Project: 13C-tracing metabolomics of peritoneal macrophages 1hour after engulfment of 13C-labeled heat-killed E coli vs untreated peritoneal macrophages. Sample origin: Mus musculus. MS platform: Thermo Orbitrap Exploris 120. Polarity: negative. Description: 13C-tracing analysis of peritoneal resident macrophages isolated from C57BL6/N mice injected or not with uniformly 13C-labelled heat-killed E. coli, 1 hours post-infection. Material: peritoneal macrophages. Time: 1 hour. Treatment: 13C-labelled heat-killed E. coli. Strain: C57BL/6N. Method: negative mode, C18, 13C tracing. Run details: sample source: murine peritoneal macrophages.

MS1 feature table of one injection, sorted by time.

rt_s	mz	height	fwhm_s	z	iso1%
150	710.476	2.6e5	4	-	-
150	714.505	2.0e5	6	-	-
150	734.502	1.3e5	3	-	-
150	341.270	3.8e5	2	-	-
150	367.269	2.5e5	4	-	-
150	433.336	2.5e5	17	-	-
150	413.327	2.3e5	4	-	-
150	752.555	2.0e5	8	-	-
150	257.140	1.6e5	7	-	-
150	737.474	1.3e5	2	-	-
150	680.550	1.2e5	1	-	-
151	849.556	4.0e5	2	-	-
151	223.028	4.0e5	2	-	-
151	397.333	2.6e5	4	-	-
151	165.041	1.9e5	2	-	-
151	229.144	1.7e5	8	-	-
151	259.082	1.5e5	4	-	-
151	633.459	1.4e5	2	-	-
151	243.160	1.4e5	5	-	-
151	285.244	2.8e5	5	-	-
151	243.087	2.1e5	12	-	-
151	84.009	1.8e5	10	-	-
151	393.313	1.7e5	5	-	-
151	437.291	6.3e5	1	1	34
151	383.317	6.1e5	2	1	32
151	729.564	2.2e5	8	-	-
151	612.386	1.9e5	8	-	-
151	501.435	1.6e5	3	-	-
151	736.529	1.6e5	10	-	-
151	487.346	1.6e5	9	-	-
151	87.617	1.2e5	2	-	-
151	236.100	1.2e5	7	-	-
151	413.246	3.6e5	1	-	-
151	564.345	2.8e5	1	-	-
151	393.296	1.3e5	5	-	-
151	127.076	1.2e5	2	-	-
152	231.087	2.2e5	15	-	-
152	466.310	2.0e5	3	-	-
152	513.356	1.9e5	9	-	-
152	219.176	1.8e5	2	-	-
152	627.539	1.7e5	2	-	-
152	655.456	1.6e5	4	-	-
152	125.061	1.4e5	3	-	-
152	547.422	1.3e5	5	-	-
152	811.532	8.4e5	29	-	-
152	291.200	4.3e5	48	-	-
152	451.291	1.7e5	4	-	-
152	66.010	1.6e5	12	-	-
152	740.635	1.4e5	7	-	-
152	586.532	3.0e5	11	-	-
152	505.375	1.8e5	2	-	-
152	131.035	2.6e5	24	-	-
152	389.336	2.0e5	2	-	-
152	375.268	2.0e5	2	-	-
152	702.536	1.4e5	5	-	-
153	187.098	3.5e5	5	-	-
153	91.729	2.4e5	1	-	-
153	96.618	2.3e5	1	-	-
153	702.516	1.8e5	2	-	-
153	203.093	1.3e5	4	-	-
153	737.475	1.3e5	2	-	-
153	337.234	1.3e5	5	-	-
153	113.989	1.0e5	2	-	-
153	731.487	5.3e5	9	1	47
153	217.072	2.5e5	8	-	-
153	736.492	2.2e5	5	-	-
153	753.647	1.4e5	3	-	-
153	431.320	1.2e5	3	-	-
153	97.579	1.1e5	6	-	-
153	389.326	8.8e5	5	-	-
153	756.518	7.7e5	2	1	40
153	389.288	4.4e5	5	-	-
153	757.503	4.3e5	10	-	-
153	718.482	3.0e5	3	-	-
153	916.613	2.9e5	2	-	-
153	171.066	2.5e5	13	-	-
153	772.562	1.9e5	2	-	-
153	445.336	1.9e5	9	-	-
153	113.061	1.8e5	6	-	-
153	487.268	1.8e5	7	-	-
153	259.082	1.2e5	2	-	-
154	129.056	8.9e5	8	-	-
154	774.569	6.4e5	1	1	67
154	785.534	5.1e5	2	-	-
154	765.507	3.9e5	4	1	69
154	805.503	2.1e5	4	-	-
154	229.072	1.6e5	12	-	-
154	780.590	1.5e5	2	-	-
154	794.546	1.5e5	3	-	-
154	314.168	1.5e5	7	-	-
154	325.178	1.5e5	2	-	-
154	156.945	1.4e5	6	-	-
154	814.559	1.3e5	5	-	-
154	585.529	5.9e5	15	-	-
154	277.217	4.1e5	2	-	-
154	783.518	2.9e5	4	-	-
154	782.595	2.9e5	2	-	-
154	654.461	1.5e5	6	-	-
154	178.067	1.5e5	3	-	-
154	571.326	1.3e5	2	-	-
154	275.114	9.7e4	2	-	-
154	839.563	1.9e5	6	-	-
154	255.197	1.6e5	4	-	-
154	681.480	1.4e5	5	-	-
154	821.567	1.4e5	4	-	-
154	872.695	1.3e5	2	-	-
154	145.087	9.0e4	2	-	-
154	791.577	4.6e5	2	-	-
154	413.291	3.8e5	2	-	-
154	901.604	2.8e5	2	-	-
154	389.246	2.1e5	1	-	-
154	785.558	2.0e5	4	1	75
154	793.580	1.9e5	9	-	-
154	194.049	1.7e5	8	-	-
154	175.061	1.5e5	2	-	-
154	744.497	1.5e5	2	-	-
154	283.228	1.5e5	2	-	-
154	788.566	1.5e5	2	-	-
155	895.570	4.7e5	2	1	39
155	789.570	2.6e5	2	-	-
155	792.527	2.1e5	9	-	-
155	79.957	2.0e5	7	-	-
155	538.387	1.9e5	5	-	-
155	213.113	1.3e5	3	-	-
155	236.092	1.0e5	3	-	-
155	738.541	2.5e5	6	-	-
155	801.626	2.2e5	1	-	-
155	315.145	1.9e5	10	-	-
155	365.208	1.7e5	2	-	-
155	199.134	1.4e5	3	-	-
155	321.211	1.4e5	1	-	-
155	728.524	1.4e5	2	-	-
155	702.536	1.3e5	2	-	-
155	467.232	9.2e4	2	-	-
155	363.210	5.1e5	2	-	-
155	239.202	4.4e5	2	-	-
155	505.375	1.8e5	1	-	-
155	739.533	1.6e5	4	-	-
155	735.506	1.4e5	1	-	-
155	114.020	1.2e5	4	-	-
155	285.134	1.3e5	2	-	-
155	752.554	1.3e5	3	-	-
156	101.024	5.2e5	16	-	-
156	389.282	2.0e5	3	-	-
156	914.576	1.6e5	2	-	-
156	203.056	1.6e5	7	-	-
156	846.622	1.6e5	4	-	-
156	173.118	1.1e5	3	-	-
156	269.103	1.1e5	2	-	-
156	95.952	1.1e5	2	-	-
156	299.259	4.4e5	1	-	-
156	459.351	4.2e5	11	-	-
156	143.035	2.0e5	19	-	-
156	245.067	1.5e5	4	-	-
156	714.508	1.5e5	3	-	-
156	569.497	1.2e5	1	-	-
156	864.592	4.4e5	2	1	34
156	173.082	2.8e5	11	-	-
156	729.508	2.4e5	4	-	-
156	862.585	2.1e5	2	1	56
156	703.599	1.7e5	4	-	-
156	473.367	1.6e5	4	-	-
156	289.129	1.3e5	2	-	-
156	450.297	1.3e5	4	-	-
157	817.579	1.8e5	6	-	-
157	301.129	1.8e5	10	-	-
157	551.363	1.8e5	6	-	-
157	687.579	1.4e5	2	-	-
157	389.350	1.2e5	2	-	-
157	571.513	9.4e5	2	1	49
157	389.326	8.4e5	4	-	-
157	765.527	2.7e5	5	-	-
157	169.087	1.9e5	11	-	-
157	393.296	1.6e5	2	-	-
157	547.422	1.6e5	4	-	-
157	451.292	1.2e5	3	-	-
157	160.038	1.2e5	3	-	-
157	847.534	1.1e5	2	-	-
157	795.551	9.1e4	1	-	-
157	257.140	1.5e5	4	-	-
157	489.362	1.2e5	3	-	-
157	409.332	1.2e5	1	-	-
157	128.035	2.8e5	15	-	-
158	127.076	1.1e5	2	-	-
158	85.948	9.3e5	1	-	-
158	811.552	5.0e5	2	-	-
158	791.523	3.0e5	9	-	-
158	353.306	2.6e5	1	-	-
158	389.335	1.9e5	2	-	-
158	259.082	1.4e5	2	-	-
158	103.004	1.1e5	3	-	-
158	715.492	9.4e5	5	1	44
158	721.503	5.3e5	2	-	-
158	241.072	4.2e5	5	-	-
158	367.269	3.1e5	11	-	-
158	228.205	2.8e5	2	-	-
158	238.092	2.8e5	8	-	-
158	558.500	2.4e5	1	-	-
158	313.238	1.7e5	5	-	-
158	337.206	1.7e5	1	-	-
